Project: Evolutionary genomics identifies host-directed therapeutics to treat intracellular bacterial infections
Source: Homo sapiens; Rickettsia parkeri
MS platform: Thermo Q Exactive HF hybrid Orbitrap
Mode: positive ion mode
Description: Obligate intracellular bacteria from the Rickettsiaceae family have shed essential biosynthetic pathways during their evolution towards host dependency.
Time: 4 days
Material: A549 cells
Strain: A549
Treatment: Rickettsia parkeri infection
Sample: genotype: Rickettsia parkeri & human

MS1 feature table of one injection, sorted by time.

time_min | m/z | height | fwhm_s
7.17 | 241.1119 | 3.5e5 | 4
7.17 | 133.0991 | 3.2e5 | 4
7.17 | 141.1134 | 2.9e5 | 22
7.17 | 176.1392 | 9.6e5 | 3
7.17 | 140.0681 | 9.5e5 | 3
7.17 | 102.1277 | 6.9e5 | 29
7.17 | 233.1119 | 4.9e5 | 29
7.17 | 214.0998 | 4.8e5 | 12
7.17 | 180.1594 | 3.5e5 | 30
7.17 | 280.0741 | 2.5e5 | 2
7.17 | 96.0444 | 2.4e5 | 19
7.18 | 322.0546 | 1.3e6 | 3
7.18 | 118.4476 | 5.7e5 | 2
7.18 | 217.0884 | 4.6e5 | 27
7.19 | 156.0420 | 2.5e6 | 3
7.19 | 115.0865 | 1.5e6 | 3
7.19 | 152.0566 | 1.3e6 | 3
7.19 | 235.1649 | 7.7e5 | 3
7.19 | 214.0799 | 4.7e5 | 25
7.19 | 306.0805 | 4.1e5 | 3
7.19 | 226.1203 | 2.7e5 | 4
7.19 | 249.1266 | 1.7e6 | 7
7.19 | 479.2611 | 1.3e6 | 3
7.19 | 265.1214 | 6.5e5 | 6
7.19 | 199.1806 | 2.3e5 | 16
7.20 | 95.0491 | 4.9e5 | 29
7.20 | 203.0315 | 3.3e5 | 8
7.21 | 119.0837 | 5.2e5 | 3
7.21 | 214.1016 | 4.5e5 | 15
7.23 | 237.1232 | 1.1e6 | 5
7.23 | 144.1019 | 9.4e5 | 4
7.23 | 283.1497 | 3.7e5 | 6
7.24 | 229.1546 | 2.7e6 | 6
7.24 | 175.0536 | 4.0e5 | 9
7.24 | 149.0233 | 3.0e5 | 30
7.24 | 158.1002 | 3.0e5 | 4
7.26 | 89.0709 | 4.9e5 | 10
7.26 | 77.0390 | 3.2e5 | 11
7.26 | 306.1116 | 3.0e5 | 5
7.26 | 206.1022 | 1.1e6 | 4
7.26 | 469.2005 | 6.3e5 | 2
7.26 | 182.0559 | 5.0e5 | 4
7.26 | 182.1023 | 3.4e5 | 8
7.28 | 88.0757 | 7.3e5 | 20
7.29 | 419.2321 | 2.7e6 | 3
7.29 | 100.0757 | 1.6e6 | 4
7.29 | 89.0709 | 9.8e5 | 2
7.29 | 327.0079 | 4.6e5 | 30
7.29 | 117.1022 | 4.0e5 | 4
7.29 | 187.0577 | 3.1e5 | 10
7.29 | 114.0661 | 8.0e5 | 10
7.29 | 300.1916 | 3.1e5 | 7
7.30 | 401.2506 | 7.3e5 | 3
7.31 | 89.0709 | 1.2e6 | 2
7.31 | 136.0617 | 9.6e5 | 19
7.31 | 313.1432 | 7.9e5 | 28
7.31 | 114.0913 | 6.6e5 | 11
7.31 | 74.0601 | 6.0e5 | 17
7.31 | 116.0706 | 5.2e5 | 10
7.31 | 329.0050 | 4.1e5 | 15
7.33 | 74.0964 | 1.7e6 | 10
7.33 | 130.1590 | 6.6e5 | 23
7.33 | 74.0600 | 6.2e5 | 5
7.33 | 72.0444 | 5.2e5 | 5
7.33 | 93.0738 | 3.7e5 | 30
7.33 | 83.0604 | 3.6e5 | 12
7.33 | 100.1121 | 2.5e5 | 20
7.33 | 88.0757 | 9.3e5 | 3
7.33 | 114.0662 | 7.4e5 | 4
7.35 | 89.0709 | 6.5e5 | 2
7.35 | 122.0811 | 4.9e5 | 7
7.35 | 235.1109 | 4.3e5 | 2
7.35 | 227.0427 | 3.3e5 | 2
7.35 | 189.0869 | 3.0e5 | 2
7.35 | 106.0863 | 1.4e6 | 5
7.35 | 138.0549 | 1.1e6 | 3
7.35 | 141.0819 | 9.6e5 | 2
7.35 | 157.1022 | 8.3e5 | 2
7.35 | 104.0528 | 8.3e5 | 2
7.35 | 148.0426 | 4.3e5 | 2
7.35 | 112.1030 | 3.6e5 | 2
7.35 | 211.0688 | 3.0e5 | 2
7.35 | 96.9218 | 2.8e5 | 7
7.36 | 146.0923 | 1.4e6 | 2
7.36 | 142.9480 | 3.2e5 | 2
7.37 | 255.0974 | 2.6e6 | 5
7.37 | 123.0553 | 2.5e6 | 30
7.40 | 194.0221 | 7.2e5 | 3
7.40 | 140.0681 | 5.8e5 | 13
7.40 | 202.0723 | 5.0e5 | 5
7.40 | 203.0526 | 4.7e5 | 5
7.40 | 168.0995 | 5.8e5 | 4
7.40 | 401.2870 | 3.8e5 | 4
7.40 | 513.2382 | 2.9e5 | 3
7.40 | 424.2525 | 2.7e5 | 3
7.41 | 141.0658 | 2.5e5 | 4
7.42 | 90.9723 | 4.6e5 | 5
7.42 | 256.0902 | 2.3e5 | 4
7.43 | 82.9449 | 4.6e5 | 9
7.43 | 64.0136 | 2.6e5 | 2
7.44 | 284.9101 | 3.9e5 | 10
7.45 | 352.8976 | 6.0e5 | 8
7.45 | 158.9558 | 4.0e5 | 3
7.46 | 226.8903 | 5.9e5 | 8
7.46 | 227.0110 | 4.0e5 | 3
7.47 | 216.9226 | 2.0e6 | 11
7.47 | 185.1147 | 1.1e6 | 32
7.47 | 218.9198 | 7.1e5 | 6
7.47 | 669.3717 | 5.6e5 | 3
7.47 | 259.1779 | 4.9e5 | 12
7.47 | 148.9353 | 2.7e5 | 5
7.47 | 132.0032 | 2.8e6 | 5
7.47 | 218.1514 | 2.1e6 | 30
7.47 | 304.0587 | 1.9e6 | 27
7.47 | 80.9479 | 1.4e6 | 12
7.47 | 372.0462 | 1.2e6 | 18
7.47 | 90.7299 | 4.9e5 | 11
7.47 | 420.8848 | 4.6e5 | 5
7.47 | 73.7333 | 4.3e5 | 16
7.47 | 227.0172 | 4.0e5 | 3
7.47 | 199.9907 | 3.7e5 | 2
7.47 | 107.7265 | 3.3e5 | 12
7.47 | 62.9864 | 3.0e5 | 11
7.47 | 73.7346 | 3.0e5 | 16
7.48 | 226.9381 | 2.1e6 | 11
7.48 | 668.8695 | 1.7e6 | 10
7.48 | 341.1391 | 9.9e5 | 3
7.48 | 92.9809 | 8.9e5 | 16
7.48 | 226.9342 | 8.1e5 | 14
7.48 | 872.8315 | 8.0e5 | 15
7.48 | 703.3651 | 5.5e5 | 4
7.48 | 635.3774 | 5.0e5 | 2
7.48 | 226.9724 | 4.3e5 | 9
7.48 | 90.7317 | 3.9e5 | 10
7.48 | 135.0028 | 3.6e5 | 4
7.48 | 873.3323 | 2.7e5 | 12
7.50 | 237.0747 | 7.5e5 | 29
7.51 | 703.8663 | 7.2e5 | 10
7.52 | 363.9295 | 2.5e6 | 16
7.52 | 295.9421 | 2.0e6 | 11
7.52 | 736.8568 | 1.7e6 | 10
7.52 | 90.9732 | 1.3e6 | 3
7.52 | 226.9618 | 1.3e6 | 15
7.52 | 600.8822 | 9.4e5 | 9
7.52 | 296.9429 | 7.6e5 | 11
7.52 | 737.3584 | 4.9e5 | 10
7.52 | 300.1163 | 4.2e5 | 2
7.52 | 362.9529 | 3.1e5 | 5
7.52 | 216.1359 | 2.7e5 | 13
7.52 | 248.1493 | 2.9e5 | 7
7.53 | 804.8442 | 1.3e6 | 12
7.53 | 771.3514 | 5.1e5 | 5
7.53 | 805.3451 | 4.6e5 | 7
7.53 | 129.1385 | 4.2e5 | 7
7.53 | 839.3387 | 4.0e5 | 2
7.53 | 305.0621 | 3.5e5 | 11
7.53 | 219.1546 | 2.7e5 | 20
7.54 | 277.0978 | 7.2e5 | 28
7.54 | 226.9268 | 2.5e5 | 5
7.54 | 158.9579 | 5.9e5 | 5
7.56 | 90.9925 | 6.4e5 | 6
7.56 | 294.9580 | 3.0e5 | 5
7.56 | 220.1671 | 2.6e5 | 20
7.57 | 91.9799 | 2.4e6 | 22
7.57 | 100.0756 | 1.6e6 | 5
7.57 | 364.9305 | 9.6e5 | 11
7.57 | 157.0835 | 6.7e5 | 13
7.57 | 158.9568 | 5.4e5 | 9
7.57 | 298.0967 | 4.4e5 | 3
7.57 | 335.1251 | 2.6e5 | 25
7.58 | 274.0270 | 1.5e6 | 5
7.58 | 158.9717 | 6.5e5 | 12
7.58 | 130.0499 | 5.1e5 | 5
7.58 | 163.0794 | 5.0e5 | 5
7.58 | 64.0179 | 4.5e5 | 10
7.58 | 84.0444 | 4.2e5 | 4
7.60 | 342.0146 | 1.3e6 | 5
7.60 | 410.0019 | 4.1e5 | 5
7.60 | 116.0705 | 5.0e5 | 6
7.62 | 65.0129 | 3.3e5 | 6
7.65 | 204.1203 | 4.1e5 | 3
7.65 | 204.2263 | 7.1e5 | 23
7.65 | 64.0181 | 6.2e5 | 3
7.65 | 129.1385 | 5.4e5 | 13
7.66 | 132.1131 | 3.9e5 | 4
7.68 | 158.9611 | 1.3e6 | 5
7.68 | 154.0950 | 2.7e5 | 3
7.70 | 238.0672 | 3.8e5 | 29
7.70 | 132.0031 | 2.2e6 | 3
7.70 | 90.9796 | 1.1e6 | 7
7.71 | 226.9644 | 1.4e6 | 9
7.72 | 226.8857 | 3.9e5 | 7
7.73 | 189.1344 | 6.7e5 | 8
7.73 | 90.9602 | 5.6e5 | 6
7.73 | 226.8902 | 4.6e5 | 9
7.73 | 171.0990 | 3.2e5 | 8
7.73 | 226.9265 | 2.7e5 | 5
7.74 | 139.0977 | 2.6e6 | 5
7.74 | 226.9302 | 3.6e5 | 7
7.75 | 105.0423 | 2.7e6 | 4
7.75 | 132.0031 | 2.7e6 | 5
7.76 | 146.1175 | 8.1e5 | 12
7.77 | 322.1024 | 1.5e6 | 6
7.77 | 226.0448 | 7.7e5 | 10
7.77 | 182.0811 | 5.4e5 | 7
7.77 | 230.0374 | 2.5e5 | 10
7.77 | 118.0651 | 2.4e6 | 15
7.77 | 300.1205 | 6.6e5 | 6
7.77 | 390.0898 | 3.6e5 | 7
7.77 | 233.0872 | 2.3e5 | 9
7.78 | 119.0895 | 2.9e5 | 11
7.79 | 203.1389 | 4.8e5 | 5
7.79 | 90.9821 | 3.9e5 | 2
7.79 | 162.1041 | 3.8e5 | 3
7.79 | 226.9720 | 3.7e5 | 5
7.80 | 164.1165 | 3.5e5 | 7
7.81 | 241.1545 | 1.4e6 | 11
7.81 | 280.1288 | 7.4e5 | 6
7.81 | 302.1109 | 6.6e5 | 7
7.81 | 163.1095 | 2.8e5 | 7
7.81 | 233.1493 | 2.8e5 | 5
7.81 | 72.0808 | 8.0e5 | 17
7.81 | 324.0927 | 6.4e5 | 4
7.81 | 174.0137 | 5.7e5 | 7
7.81 | 392.0800 | 4.6e5 | 6
7.81 | 228.0217 | 4.6e5 | 9
7.81 | 298.0248 | 3.6e5 | 10
7.81 | 80.1310 | 3.2e5 | 8
7.82 | 126.1364 | 1.7e6 | 9
7.82 | 170.1003 | 5.8e5 | 7
7.82 | 70.0652 | 5.5e5 | 12
7.82 | 308.0868 | 5.2e5 | 7
7.82 | 252.0824 | 4.5e5 | 5
7.82 | 296.0091 | 3.9e5 | 7
7.83 | 189.1232 | 6.7e5 | 9
7.85 | 226.9645 | 1.1e6 | 3
7.85 | 144.1019 | 5.9e5 | 6
7.85 | 273.0554 | 5.7e5 | 8
7.85 | 158.9717 | 4.0e5 | 3
7.85 | 187.1131 | 1.5e6 | 7
7.85 | 229.1546 | 1.3e6 | 10
7.85 | 169.9857 | 1.1e6 | 5
7.85 | 252.0772 | 6.4e5 | 5
7.85 | 165.9908 | 6.1e5 | 6
7.85 | 242.0010 | 5.3e5 | 7
7.85 | 158.9570 | 4.7e5 | 11
7.85 | 162.1205 | 4.5e5 | 4
7.85 | 148.0038 | 3.6e5 | 6
7.85 | 309.9884 | 3.2e5 | 8
7.85 | 220.0191 | 3.0e5 | 5
7.85 | 377.9759 | 3.0e5 | 3
7.85 | 305.9605 | 2.9e5 | 9
7.85 | 243.0950 | 2.6e5 | 4
7.85 | 87.0440 | 2.6e5 | 9
7.85 | 226.8858 | 2.5e5 | 5
7.85 | 373.9476 | 2.4e5 | 6
7.85 | 102.0913 | 2.4e5 | 3
7.85 | 301.9656 | 2.3e5 | 3
7.86 | 262.1282 | 9.1e5 | 8
7.86 | 203.0526 | 6.7e5 | 3
7.86 | 271.0399 | 3.3e5 | 3
7.86 | 215.1390 | 2.7e5 | 11
7.86 | 237.9732 | 2.6e5 | 10
7.87 | 104.0705 | 1.1e6 | 9
7.87 | 225.0345 | 3.9e5 | 5
7.87 | 230.0957 | 2.5e5 | 7
7.88 | 130.1590 | 5.0e5 | 30
7.88 | 106.0861 | 2.9e5 | 2
7.88 | 77.0389 | 2.5e5 | 3
7.88 | 451.1842 | 3.5e5 | 3
7.89 | 417.1902 | 1.1e6 | 3
7.89 | 811.3913 | 1.0e6 | 4
7.89 | 219.1337 | 9.9e5 | 4
7.89 | 126.0219 | 7.1e5 | 7
7.89 | 789.4084 | 4.0e5 | 2
7.89 | 210.9777 | 2.9e5 | 5
7.89 | 485.1778 | 2.8e5 | 5
7.89 | 263.0976 | 2.5e5 | 5
7.90 | 379.1524 | 3.6e5 | 3
7.90 | 413.1462 | 2.4e5 | 2
7.90 | 368.1617 | 2.8e5 | 3
7.91 | 424.2525 | 6.6e5 | 3
7.91 | 414.6708 | 4.0e5 | 3
7.91 | 581.2879 | 2.5e5 | 5
7.92 | 283.1263 | 2.5e5 | 2
7.92 | 187.1076 | 2.4e6 | 3
7.92 | 100.0756 | 1.8e6 | 2
7.92 | 261.1443 | 7.4e5 | 2
7.92 | 102.1277 | 6.7e5 | 20
7.92 | 247.1287 | 6.0e5 | 2
7.92 | 214.0799 | 4.2e5 | 5
7.92 | 403.6800 | 3.7e5 | 3
7.92 | 294.1445 | 3.5e5 | 3
7.93 | 213.1233 | 7.1e5 | 6
7.93 | 83.0604 | 4.5e5 | 10
7.93 | 762.3890 | 3.0e5 | 3
7.94 | 249.0538 | 6.7e5 | 3
7.94 | 420.8847 | 2.4e5 | 5
7.94 | 222.9976 | 1.0e6 | 7
7.94 | 244.9796 | 5.2e5 | 9
7.94 | 747.9405 | 2.7e5 | 5
7.95 | 352.8974 | 2.5e5 | 6
7.95 | 303.1847 | 2.5e5 | 6
7.96 | 95.0491 | 4.8e5 | 20
7.96 | 214.0990 | 4.3e5 | 8
7.96 | 77.0390 | 4.2e5 | 10
7.96 | 216.0943 | 4.0e5 | 14
7.96 | 218.0423 | 3.9e5 | 7
7.96 | 214.1006 | 5.3e5 | 28
7.97 | 98.9842 | 4.1e5 | 7
7.97 | 266.9615 | 2.7e5 | 7
7.97 | 300.9046 | 2.3e5 | 6
7.98 | 106.0862 | 7.5e5 | 5
7.98 | 401.2869 | 6.6e5 | 4
7.98 | 198.0889 | 4.9e5 | 3
7.99 | 260.1604 | 2.3e6 | 3
7.99 | 74.0964 | 1.1e6 | 12
7.99 | 184.0580 | 7.3e5 | 9
7.99 | 587.2559 | 5.5e5 | 3
7.99 | 282.1422 | 4.2e5 | 3
7.99 | 283.0698 | 2.1e6 | 3
7.99 | 593.3636 | 8.6e5 | 3
7.99 | 114.0662 | 8.6e5 | 7
7.99 | 114.0913 | 8.3e5 | 9
7.99 | 564.8171 | 4.7e5 | 3
7.99 | 362.1921 | 2.6e5 | 3
7.99 | 168.0742 | 2.6e5 | 4
8.00 | 261.1444 | 2.3e6 | 3
8.00 | 351.0570 | 3.2e5 | 3
8.00 | 283.1265 | 3.1e5 | 3
8.00 | 499.1865 | 2.5e5 | 2
8.01 | 90.9767 | 1.7e6 | 3
8.01 | 228.0977 | 3.2e5 | 3
8.01 | 565.3185 | 2.6e5 | 4
8.02 | 100.0757 | 1.8e6 | 13
8.02 | 169.0971 | 7.0e5 | 5
8.02 | 303.1451 | 6.2e5 | 5
8.03 | 280.1290 | 4.3e5 | 3
8.03 | 819.4158 | 2.7e5 | 8
8.04 | 269.9936 | 4.2e5 | 2
8.04 | 202.0063 | 3.2e5 | 2
8.04 | 134.0188 | 1.6e6 | 6
8.05 | 72.0444 | 8.3e5 | 3
8.05 | 819.9177 | 2.5e5 | 9
8.06 | 176.0406 | 1.3e6 | 3
8.06 | 236.1632 | 5.4e5 | 4
8.06 | 110.0270 | 2.6e6 | 3
8.06 | 344.1466 | 2.4e6 | 2
8.06 | 114.0662 | 1.8e6 | 7
8.06 | 366.2276 | 1.4e6 | 4
8.06 | 247.1287 | 1.3e6 | 3
8.06 | 170.0326 | 9.6e5 | 3
8.06 | 189.1233 | 9.1e5 | 3
8.06 | 285.1280 | 6.0e5 | 2
8.06 | 366.1286 | 5.6e5 | 2
8.06 | 211.1053 | 5.3e5 | 2
8.06 | 808.9270 | 4.6e5 | 5
8.06 | 288.1664 | 4.6e5 | 3
8.06 | 149.0233 | 4.6e5 | 13
8.06 | 805.9473 | 4.1e5 | 5
8.06 | 716.7368 | 3.4e5 | 3
8.06 | 797.9349 | 2.9e5 | 4
8.06 | 248.0671 | 2.8e5 | 5
8.06 | 290.0888 | 2.8e5 | 2
8.06 | 237.0901 | 2.3e5 | 2
8.07 | 496.8158 | 4.1e5 | 4
8.07 | 724.3764 | 3.1e5 | 4
8.08 | 217.1294 | 5.0e5 | 3
8.08 | 303.1368 | 4.9e5 | 3
8.08 | 273.0122 | 4.4e5 | 7
8.08 | 92.0675 | 1.5e6 | 3
8.08 | 306.1559 | 1.5e6 | 3
8.08 | 260.1603 | 1.1e6 | 3
8.08 | 282.1422 | 6.1e5 | 3
8.08 | 466.1641 | 4.5e5 | 3
8.08 | 808.4251 | 4.2e5 | 5
8.08 | 806.4480 | 3.1e5 | 4
8.08 | 283.1279 | 3.0e5 | 2
8.08 | 314.1707 | 2.9e5 | 4
8.08 | 92.8212 | 2.7e5 | 4
8.08 | 293.0823 | 2.6e5 | 4
8.08 | 234.0970 | 2.6e5 | 31
8.08 | 86.0600 | 2.4e5 | 6
8.08 | 131.0814 | 2.4e5 | 3
8.09 | 205.1182 | 1.1e6 | 3
8.09 | 134.1002 | 1.0e6 | 3
8.09 | 132.1018 | 8.0e5 | 45
8.09 | 358.1257 | 7.6e5 | 3
8.09 | 373.2808 | 3.9e5 | 3
8.09 | 284.1602 | 3.6e5 | 8
8.09 | 92.8219 | 3.3e5 | 2
8.09 | 357.2129 | 3.2e5 | 4
8.09 | 93.3266 | 3.2e5 | 3
8.09 | 393.2492 | 3.0e5 | 3
8.10 | 533.2691 | 2.0e6 | 3
8.10 | 511.2872 | 1.3e6 | 3
8.10 | 187.1076 | 1.3e6 | 7
8.10 | 351.0684 | 8.2e5 | 3
8.10 | 251.0858 | 5.8e5 | 4
8.10 | 227.1001 | 5.3e5 | 3
